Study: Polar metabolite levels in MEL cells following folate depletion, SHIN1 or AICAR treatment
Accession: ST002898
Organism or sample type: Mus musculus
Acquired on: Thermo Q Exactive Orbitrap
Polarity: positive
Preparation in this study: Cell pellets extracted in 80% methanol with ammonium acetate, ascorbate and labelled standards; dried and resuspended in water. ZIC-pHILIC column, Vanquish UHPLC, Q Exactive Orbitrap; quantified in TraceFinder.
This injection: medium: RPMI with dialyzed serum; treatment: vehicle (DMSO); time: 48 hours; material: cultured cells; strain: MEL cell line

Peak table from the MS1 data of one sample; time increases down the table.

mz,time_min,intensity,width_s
274.075,2.80,2.8e5,4
379.087,2.80,2.5e5,13
153.066,2.82,2.1e6,13
228.098,2.82,1.9e6,21
228.087,2.82,1.7e6,30
396.114,2.82,1.5e6,13
119.079,2.82,1.0e6,11
193.058,2.82,9.2e5,13
231.048,2.82,8.9e5,13
230.085,2.82,8.6e5,14
87.052,2.82,8.0e5,11
142.050,2.82,6.8e5,64
231.043,2.82,6.7e5,29
240.050,2.82,5.8e5,11
210.076,2.82,5.6e5,16
184.024,2.82,5.5e5,14
182.045,2.82,5.4e5,10
251.064,2.82,3.6e5,10
760.617,2.82,3.5e5,10
86.024,2.82,3.3e5,6
439.137,2.82,3.3e5,7
82.956,2.82,3.1e5,13
84.620,2.82,3.0e5,6
277.056,2.82,2.9e5,7
138.030,2.82,2.9e5,9
870.694,2.82,2.9e5,10
290.106,2.82,2.8e5,6
268.093,2.82,2.8e5,7
333.093,2.82,2.5e5,10
320.098,2.82,2.5e5,20
286.311,2.83,2.5e5,23
298.097,2.84,1.9e6,13
223.093,2.84,1.5e6,14
226.091,2.84,1.1e6,16
259.043,2.84,1.1e6,9
131.082,2.84,9.3e5,11
258.061,2.84,8.3e5,17
330.066,2.84,8.1e5,7
214.082,2.84,7.9e5,23
310.065,2.84,5.2e5,10
